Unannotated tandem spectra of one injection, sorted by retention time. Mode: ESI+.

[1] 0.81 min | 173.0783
# m/z,rel_int
173.0776,100
84.9595,27
132.0991,12
144.0023,10
90.0565,7
126.1024,6
86.0955,6
146.0277,6
161.9967,6
129.9972,5
103.9536,5
150.0136,4

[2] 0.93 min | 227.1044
# m/z,rel_int
227.1044,100
207.0526,30
145.0168,12
205.0947,11
183.0843,11
134.0619,7
127.9663,7
163.0252,7
136.9578,7
96.0475,7
135.0452,7
127.0777,6
161.0651,6
205.0345,6

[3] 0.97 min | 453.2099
# m/z,rel_int
451.2133,100
453.2091,66
393.2080,13
394.2142,2

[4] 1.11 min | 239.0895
# m/z,rel_int
239.0914,100
233.9356,17
89.0644,12
84.0788,11
120.0761,11
235.0451,11
95.0904,11
230.0313,10
166.9849,9
109.1038,7
161.0589,6
217.0785,6
196.9204,6

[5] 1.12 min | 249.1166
# m/z,rel_int
249.1158,100
203.0012,16
174.0798,15
197.0125,13
195.0388,12
181.0351,12
81.0325,10
201.0123,10
225.0641,9
135.0546,8
168.9989,8
220.0243,8
134.9727,8
134.9401,6

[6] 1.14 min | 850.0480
# m/z,rel_int
807.9994,100
850.0526,13
675.9800,10
809.0076,10
245.9358,8
248.9183,6
227.9307,4
523.9519,4
337.9478,3
357.9466,3
543.9648,3
563.9804,3
452.9348,3
183.9516,3

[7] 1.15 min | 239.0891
# m/z,rel_int
239.0886,100
133.0836,25
198.0164,19
193.1201,14
216.9187,13
186.9328,13
179.1463,12
220.9394,12
170.9453,11
216.0312,11
139.0456,11
86.0967,10
146.0929,10
209.9509,10

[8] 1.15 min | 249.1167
# m/z,rel_int
249.1159,100
202.0343,10
131.9483,9
102.9723,8
182.0439,8
86.0942,8
137.0115,8
136.9311,7
194.1241,7
224.9787,7
238.1082,7
208.0520,6
225.0288,6
226.9502,6

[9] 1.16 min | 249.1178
# m/z,rel_int
249.1170,100
221.0651,12
183.0887,11
113.0225,10
181.0420,9
163.0284,8
231.0893,8
137.0148,7
199.0443,7
161.0625,6
224.9516,6
226.9328,6
119.0022,6
205.0235,5

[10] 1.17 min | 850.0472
# m/z,rel_int
807.9977,100
245.9374,16
808.9952,15
675.9770,8
185.9458,7
246.9217,7
850.0386,5
635.9673,5
655.9687,4
317.9471,4
359.9487,4
180.9736,4
243.9402,4
695.9899,4

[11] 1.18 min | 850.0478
# m/z,rel_int
808.0020,100
675.9778,11
809.0036,11
246.9241,9
850.0407,9
245.9360,7
563.9667,7
695.9841,4
319.9410,4
225.9325,4
243.9319,3
543.9533,3
299.9267,3
693.9786,3

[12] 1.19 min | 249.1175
# m/z,rel_int
249.1156,100
207.0527,18
137.0170,13
90.9465,12
145.9268,12
178.9838,10
142.9441,10
82.0173,10
118.0766,10
194.9972,9
179.0613,9
181.0376,9
161.0640,8
233.0322,7

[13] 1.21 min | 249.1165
# m/z,rel_int
249.1181,100
207.0562,31
183.0793,12
174.0749,11
205.0887,10
204.0003,9
149.9847,8
99.0413,8
148.0571,8
211.0020,8
225.0630,8
174.9833,6
203.0224,6
221.0118,6

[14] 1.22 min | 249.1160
# m/z,rel_int
249.1170,100
148.0553,11
161.0626,11
84.0835,10
221.0151,10
95.0870,9
154.9330,9
195.0365,9
110.0725,8
89.0564,8
185.0659,8
196.0858,8
179.9987,7
204.0933,7

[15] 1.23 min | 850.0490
# m/z,rel_int
808.0001,100
809.0027,21
245.9346,20
850.0497,12
675.9951,7
563.9778,6
675.9611,5
243.9419,4
319.9278,4
543.9655,4
175.9833,3
212.9182,3
411.9421,3
238.9501,3

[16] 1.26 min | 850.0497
# m/z,rel_int
808.0022,100
809.0081,16
246.9203,13
850.0451,10
245.9393,7
675.9811,7
810.0135,6
523.9575,5
266.9264,5
429.9480,4
583.9631,4
320.9201,3
655.9742,3
212.9175,3

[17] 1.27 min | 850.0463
# m/z,rel_int
808.0024,100
245.9379,11
850.0572,11
809.0051,10
675.9851,9
299.9309,7
246.9208,4
561.9678,4
635.9556,3
810.0094,3
563.9736,3
357.9502,3
320.9251,3
309.1642,3

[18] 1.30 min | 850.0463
# m/z,rel_int
807.9979,100
850.0439,12
245.9388,11
808.9994,8
185.9503,7
212.9141,7
675.9883,6
246.9242,6
655.9777,5
543.9609,5
677.0058,5
155.9813,4
693.9904,4
523.9612,4

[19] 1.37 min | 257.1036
# m/z,rel_int
257.1008,100
182.0582,63
147.0357,33
178.9989,30
235.0901,22
249.0382,21
196.0813,17
101.0236,16
89.0581,16
204.0038,15
97.0981,15
181.0609,15
139.0748,14
242.0739,14

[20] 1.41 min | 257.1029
# m/z,rel_int
257.1030,100
205.0133,63
89.0607,39
147.0354,38
204.0711,36
207.0090,29
235.0903,28
147.0036,24
160.0545,24
239.1454,20
123.1130,20
134.9763,19
178.9963,19
103.0778,18

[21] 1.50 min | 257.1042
# m/z,rel_int
257.1007,100
204.0721,33
178.9988,25
89.0610,24
205.0170,22
181.0595,19
205.0944,19
92.0590,19
182.0585,19
177.0885,18
153.1326,18
207.0562,17
213.0576,17
185.0058,17

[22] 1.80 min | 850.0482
# m/z,rel_int
808.0033,100
809.0076,18
675.9769,11
245.9379,11
850.0428,10
810.0036,9
246.9200,9
243.9364,5
248.9168,5
563.9592,4
693.9923,4
451.9674,4
655.9804,4
222.9597,4

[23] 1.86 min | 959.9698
# m/z,rel_int
957.9952,100
798.8560,19
393.4350,15
243.9415,15
763.5192,14
825.9881,14
454.9497,12
495.1448,12
832.0051,12
685.2187,12
951.5198,12
272.9504,11
469.8264,11
601.9545,11

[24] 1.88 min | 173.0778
# m/z,rel_int
173.0776,100
145.0770,23
84.9594,21
154.0779,8
125.9618,6
169.9470,6
157.1504,6
149.9414,5
148.0767,4
159.0871,4
122.0172,4
131.9338,4
136.0305,4
159.0207,4

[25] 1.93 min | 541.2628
# m/z,rel_int
539.2687,100
541.2609,65
481.2623,18
539.2014,7
188.9856,4
372.7855,4
462.8578,4
309.9404,4
341.1129,4
386.4739,4
275.1252,4
215.1331,3
482.2221,3
221.0290,3

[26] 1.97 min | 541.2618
# m/z,rel_int
539.2662,100
541.2637,75
481.2658,27
482.2657,10
483.2724,3
535.2024,3
149.0002,3
498.4833,3
333.2386,3
362.0603,3
229.0034,3
229.1594,3
423.8341,3
186.0534,2

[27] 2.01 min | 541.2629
# m/z,rel_int
539.2669,100
541.2625,74
481.2626,17
437.2401,2

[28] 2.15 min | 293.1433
# m/z,rel_int
293.1436,100
251.0801,11
182.0743,9
161.8939,8
282.0578,8
166.0913,7
84.9575,6
161.0109,6
151.0286,6
130.0569,5
239.0830,5
123.1142,5
164.0140,5
181.0365,5

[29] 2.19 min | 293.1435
# m/z,rel_int
293.1453,100
251.0815,15
161.0645,10
207.0518,6
163.0303,5
145.0145,4
277.0955,4
89.0625,4
131.0903,3
276.1310,3
233.0800,3
181.0371,3
249.1186,3
139.0535,3

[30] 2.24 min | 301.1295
# m/z,rel_int
147.0378,100
178.9997,96
204.0716,96
205.0193,82
182.0566,68
301.1280,49
89.0581,45
293.0688,44
160.0450,32
257.1083,27
231.0328,25
294.0712,23
222.0152,21
176.9869,20

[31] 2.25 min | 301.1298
# m/z,rel_int
147.0374,100
204.0710,85
178.9986,70
205.0168,64
293.0726,60
160.0428,52
301.1297,52
249.0431,51
89.0582,43
182.0589,40
248.0347,33
222.0202,26
148.0390,21
134.0260,20

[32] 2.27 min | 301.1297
# m/z,rel_int
204.0721,100
205.0169,70
147.0370,68
160.0443,67
235.0899,49
178.9974,48
257.1036,47
301.1288,31
89.0637,29
176.9843,28
116.9631,24
134.9730,22
249.0420,21
222.0161,19

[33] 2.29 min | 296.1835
# m/z,rel_int
89.0596,100
133.0849,79
177.1079,36
107.0683,21
102.0672,16
227.0200,16
90.0629,14
202.1000,10
102.0443,10
124.0790,9
134.0924,9
167.0690,8
190.1009,8
211.0869,8

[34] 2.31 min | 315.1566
# m/z,rel_int
315.1580,100
251.0809,17
89.0599,13
163.0273,9
133.0877,9
161.0655,9
181.0360,8
207.0529,8
277.0981,6
139.0526,5
119.0005,5
177.1120,5
218.0995,5
144.0730,4

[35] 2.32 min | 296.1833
# m/z,rel_int
89.0588,100
133.0860,69
177.1122,31
80.0553,30
124.0808,21
102.0668,18
155.0983,14
120.0781,8
283.1717,7
146.0913,6
111.0694,6
178.1125,5
221.1380,5
284.1728,5

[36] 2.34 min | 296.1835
# m/z,rel_int
89.0596,100
133.0850,78
80.0542,23
177.1099,22
124.0818,19
102.0682,18
111.0721,8
221.1363,7
87.0426,5
134.0895,5
178.1071,5
155.0997,4
164.1060,3
179.1199,3

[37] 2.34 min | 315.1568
# m/z,rel_int
315.1558,100
207.0533,18
251.0808,18
233.0710,5
133.0837,5
161.0628,4
277.0920,4
181.0406,4
144.0752,4
293.1443,4
196.0831,3
189.0442,3
163.0303,3
225.0685,2

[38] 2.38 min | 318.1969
# m/z,rel_int
89.0588,100
133.0854,69
102.0684,19
177.1118,15
80.0555,15
146.0951,10
134.0910,9
124.0813,8
90.0626,7
155.0984,6
111.0758,6
132.0796,4
178.1142,4
221.1357,4

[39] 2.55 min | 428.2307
# m/z,rel_int
428.2312,100
89.0598,33
133.0865,24
177.1109,10
166.0903,9
144.0771,9
425.7235,9
102.0686,6
124.0804,5
210.1145,4
188.1028,4
426.2206,3
87.0432,3
175.0939,3

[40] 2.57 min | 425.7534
# m/z,rel_int
89.0593,100
133.0865,77
177.1124,24
166.0906,22
144.0755,18
155.0978,11
124.0790,11
103.0379,11
251.0831,11
80.0536,11
210.1138,10
283.1711,9
207.0509,9
163.0268,8

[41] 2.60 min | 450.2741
# m/z,rel_int
89.0600,100
133.0866,73
102.0676,25
177.1115,24
166.0903,15
146.0935,15
155.0965,11
87.0430,10
80.0537,10
111.0727,10
124.0794,9
447.7274,9
142.0926,6
188.0978,5

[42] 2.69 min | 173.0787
# m/z,rel_int
173.0767,100
150.0130,12
156.1709,10
148.9828,10
81.0334,10
113.0943,9
122.0190,9
158.1178,8
144.0350,3

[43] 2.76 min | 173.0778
# m/z,rel_int
173.0809,100
81.0692,11
148.9793,8
162.0393,8
145.9885,8
137.9590,8
149.9380,7
149.9975,5
122.0175,5
114.9453,3

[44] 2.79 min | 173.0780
# m/z,rel_int
173.0781,100
150.0135,27
149.9418,11
155.1357,9
148.0249,9
144.9777,8
153.9803,7
161.0816,7
123.0695,4
119.0709,3

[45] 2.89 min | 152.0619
# m/z,rel_int
152.0635,100
150.0485,9
80.0484,8

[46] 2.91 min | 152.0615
# m/z,rel_int
152.0621,100
89.0595,28
95.0865,17
117.0316,8
128.9832,4

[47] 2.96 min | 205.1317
# m/z,rel_int
205.1347,100
87.0392,16
173.0531,13
194.2361,13
113.9623,11
161.0344,10
167.0584,10
162.9914,10
146.0582,7
179.1339,6
145.0618,4

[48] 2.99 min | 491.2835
# m/z,rel_int
491.2812,100
102.0570,18
489.2836,8
263.1481,6
120.0778,6
133.0853,5
87.0431,5
205.1119,5
163.0706,4
262.1243,4
229.1529,4
442.1778,4
135.0810,4
276.1375,4

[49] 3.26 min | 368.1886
# m/z,rel_int
368.1907,100
132.0106,47
117.0669,26
86.0066,18
95.0620,16
193.0414,15
123.0296,15
212.1068,15
109.1026,14
184.1265,13
192.1130,13
309.1717,13
351.2867,13
162.1299,12

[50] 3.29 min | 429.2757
# m/z,rel_int
429.2805,100
412.3183,72
413.3237,28
112.0750,20
411.2527,13
161.1314,11
162.1328,11
107.0885,10
393.2437,9
427.2678,8
227.1327,7
383.3233,7
129.9626,7
187.1160,6

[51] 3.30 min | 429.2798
# m/z,rel_int
429.2808,100
412.3199,74
161.1305,22
427.2347,20
393.2448,19
387.2407,12
413.3245,11
145.0526,9
263.1737,9
112.0750,8
213.1632,8
93.0707,8
273.2270,8
347.2305,8

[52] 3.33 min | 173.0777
# m/z,rel_int
173.0767,100
125.0304,26
102.9720,15
149.9424,15
121.0196,13
131.9272,10
80.9919,8
167.9721,7
157.9935,6

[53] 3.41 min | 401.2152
# m/z,rel_int
401.2172,100
399.3422,8
171.1394,7
275.1129,6
258.2167,5
399.2752,4
135.1171,4
161.0963,3
125.0393,3
177.1658,3
179.1038,3
381.3209,3
201.1324,3
86.0339,3

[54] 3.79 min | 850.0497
# m/z,rel_int
807.9999,100
199.1697,34
809.0050,21
245.9380,13
675.9758,9
246.9219,9
850.0457,8
243.9405,5
89.0584,4
563.9744,4
299.9284,4
543.9664,4
212.9115,4
833.5549,4

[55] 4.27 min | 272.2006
# m/z,rel_int
272.2002,100
159.0682,14
172.0764,11
270.1833,8
184.0758,5
160.0703,3
173.0788,3
186.0888,2
185.0829,2
168.0771,2
224.2370,1
130.0659,1
254.2451,1
151.1410,1

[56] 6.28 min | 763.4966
# m/z,rel_int
761.4927,100
763.4935,61
760.4884,17
759.4882,11
703.5065,4
143.1085,4
255.2336,3
171.1367,3

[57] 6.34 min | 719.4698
# m/z,rel_int
719.4719,100
717.4751,54
227.2018,21
171.1386,14
659.4691,4
716.5158,2
123.1183,1
660.4770,1
166.1310,1
215.1640,1
716.4763,1
301.2222,1
386.3675,1
407.1958,1

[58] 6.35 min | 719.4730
# m/z,rel_int
719.4708,100
717.4771,63
716.4664,9
171.1385,8
715.4674,4
227.2007,4
715.4498,3
255.2328,3
121.1052,2
168.0919,2
228.1976,2
309.2852,2
545.3337,2
659.4791,2

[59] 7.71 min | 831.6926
# m/z,rel_int
283.2628,100
311.2948,94
312.2968,19
284.2663,14

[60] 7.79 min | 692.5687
# m/z,rel_int
692.5685,100
227.2012,40
143.1061,18
311.2971,10
552.5332,6
228.2014,5
255.2288,4
283.2636,4
414.2947,2
415.3022,2
554.5330,2
199.1766,2
553.5342,2
690.4894,2

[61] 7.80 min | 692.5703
# m/z,rel_int
692.5696,100
227.2005,52
143.1077,15
552.5402,13
311.2931,10
283.2648,10
228.2018,7
326.3011,5
255.2310,4
415.2978,4
553.5302,4
535.5259,3
199.1752,3
107.0892,3

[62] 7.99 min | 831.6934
# m/z,rel_int
283.2632,100
311.2947,99
284.2677,20
312.2975,19
829.6014,15
313.3030,2

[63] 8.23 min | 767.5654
# m/z,rel_int
767.5649,100
764.6259,9
395.3910,3
765.6274,3
309.2805,2
199.1705,2
200.1730,2
310.2880,2
311.2933,2
133.0832,2
117.0901,2
312.3022,1
396.3969,1
765.5388,1

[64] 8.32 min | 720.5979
# m/z,rel_int
720.5968,100
308.2940,26
227.1995,22
255.2325,14
309.2854,11
199.1693,8
663.4572,8
282.2785,7
283.2627,6
256.2344,5
311.2924,4
664.4496,4
306.2794,3
345.1714,3

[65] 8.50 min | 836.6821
# m/z,rel_int
836.6842,100
227.2003,52
309.2785,31
834.6674,18
283.2631,16
255.2307,8
228.2038,8
310.2810,8
311.2918,4
832.7323,3
833.7256,2
833.6039,2
639.4424,1
353.3023,1

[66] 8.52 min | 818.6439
# m/z,rel_int
227.2003,100
309.2787,83
814.6088,23
310.2819,16
815.6136,15
228.2035,15
816.6177,3

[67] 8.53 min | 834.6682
# m/z,rel_int
227.2004,100
309.2787,88
834.6663,58
310.2815,17
228.2049,12
311.2909,4
832.7328,4
283.2641,3

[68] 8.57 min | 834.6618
# m/z,rel_int
227.2008,100
309.2771,59
832.7246,56
834.6647,43
311.2938,28
310.2834,21
283.2637,20
228.2039,7
255.2275,5
243.9433,4
312.2975,4
359.2872,4
99.0427,4
157.1175,3

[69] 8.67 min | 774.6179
# m/z,rel_int
227.2004,100
309.2786,82
770.5832,19
228.2034,15
310.2815,14
771.5871,13
772.5916,3

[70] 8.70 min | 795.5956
# m/z,rel_int
795.5963,100
227.2011,7
310.2820,3
309.2816,3
792.6538,2
228.2033,2
283.2659,2
793.6516,1
513.3409,1
793.4985,1
255.2266,1
595.4086,1
269.2594,1
146.1191,1

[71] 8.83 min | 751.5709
# m/z,rel_int
751.5708,100
227.2017,2
748.6256,2
309.2787,2
228.2093,1
264.2667,1
283.2625,1
469.3181,1
748.5530,1
551.3935,1
749.5681,1
255.2396,1
749.6195,1
107.0833,1

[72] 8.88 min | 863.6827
# m/z,rel_int
227.2005,100
311.2948,86
312.2973,18
283.2636,17
255.2329,13
228.2041,11
284.2679,3
359.2740,2
297.2792,2
256.2348,2

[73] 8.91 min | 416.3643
# m/z,rel_int
151.0747,100
416.3651,77
191.1065,17
150.0672,14
152.0805,11
177.0908,9
123.0796,7
122.0735,6
205.1213,6
135.0808,3
163.0761,3
149.0964,2
163.1125,2
153.0843,2

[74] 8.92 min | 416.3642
# m/z,rel_int
151.0747,100
416.3633,90
191.1045,24
150.0664,19
152.0805,18
177.0910,16
137.0588,7
123.0784,6
122.0713,6
205.1192,5
149.0976,5
83.0856,4
163.1100,4
192.1140,4

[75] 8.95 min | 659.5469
# m/z,rel_int
283.2634,100
227.2010,91
255.2323,48
284.2672,22
228.2049,14
311.2944,12
199.1680,5
256.2361,4

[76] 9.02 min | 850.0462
# m/z,rel_int
808.0039,100
255.2334,36
309.2786,33
311.2945,31
297.2801,28
256.2342,18
809.0109,12
310.2855,10
245.9354,10
850.0463,10
312.2945,10
298.2790,9
675.9782,9
246.9218,8

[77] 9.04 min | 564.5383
# m/z,rel_int
264.2693,100
546.5257,32
265.2716,23
282.2775,21
547.5304,15
310.3101,11
262.2502,9
283.2716,8
528.5191,7
252.2661,5
79.0528,4
327.3375,4
548.5352,4
517.5126,4

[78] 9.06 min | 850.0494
# m/z,rel_int
807.9992,100
311.2969,38
298.2847,23
312.2983,20
809.0037,19
297.2795,17
675.9792,16
309.2783,11
850.0509,11
255.2313,9
245.9342,9
283.2662,8
175.9891,7
655.9809,6

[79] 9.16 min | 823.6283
# m/z,rel_int
823.6263,100
820.6858,9
821.6966,3
309.2842,2
255.2272,2
256.2386,2
819.6820,2
310.2777,2
227.2020,2
822.0035,1
257.2342,1
125.0973,1
283.2444,1
117.0909,1

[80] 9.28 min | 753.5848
# m/z,rel_int
753.5853,100
255.2351,1
309.2798,1
311.2939,1
227.2003,1
228.2032,1
711.3802,1

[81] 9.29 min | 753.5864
# m/z,rel_int
753.5870,100
255.2323,2
709.3838,2
711.3820,1
710.3888,1
227.1998,1
751.6133,1
749.6277,1
751.4932,1
309.2765,1

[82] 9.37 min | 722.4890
# m/z,rel_int
663.4562,100
495.2644,43
327.0805,41
439.2048,35
664.4582,27
607.3951,22
551.3282,17
496.2679,16
328.0821,16
383.1405,11
440.2153,10
608.3868,9
552.3324,8
664.4070,6

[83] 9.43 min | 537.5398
# m/z,rel_int
282.2794,100
537.5375,57
299.3068,33
281.2914,21
283.2812,20
300.3125,11
121.1020,9
199.1444,5
95.0879,5
157.1016,4
241.2014,4
281.7949,3
97.1035,3
287.1891,3

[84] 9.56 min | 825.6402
# m/z,rel_int
825.6417,100
284.2656,3
283.2634,2
822.6500,1
311.2878,1
821.6830,1
822.7030,1
285.2670,1
312.3055,1
262.2529,1
541.3815,1
591.1208,1
823.6768,1
309.2831,1

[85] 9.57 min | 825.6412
# m/z,rel_int
825.6421,100
283.2628,2
284.2682,2
822.6960,1
821.7033,1
569.4130,1

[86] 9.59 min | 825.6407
# m/z,rel_int
825.6412,100
284.2677,3
283.2596,2
821.6906,1
822.6928,1
569.3942,1

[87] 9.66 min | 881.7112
# m/z,rel_int
881.7064,100
311.2959,4
312.3007,2
877.7695,1
878.7639,1
878.6754,1
879.7537,1
323.6957,1
309.2882,1
129.1618,1
283.2582,1
564.2836,1

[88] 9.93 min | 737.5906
# m/z,rel_int
737.5903,100
283.2627,2
735.4547,1
309.2837,1

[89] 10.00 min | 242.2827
# m/z,rel_int
242.2818,100
200.2088,19
171.0540,18

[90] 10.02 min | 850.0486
# m/z,rel_int
808.0009,100
684.6529,57
282.2827,32
685.6561,29
666.6383,27
850.0503,15
264.2682,15
809.0089,12
667.6517,10
300.2870,10
675.9863,10
648.6266,9
245.9362,9
246.9173,9

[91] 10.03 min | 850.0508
# m/z,rel_int
808.0012,100
684.6513,69
685.6508,20
282.2790,19
666.6349,17
808.9990,16
675.9809,13
850.0443,12
264.2675,10
300.2859,9
245.9394,8
686.6591,7
283.2797,6
667.6478,6

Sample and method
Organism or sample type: Homo sapiens
Acquired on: maXis
Run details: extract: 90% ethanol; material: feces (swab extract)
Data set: AMG 500 09202016
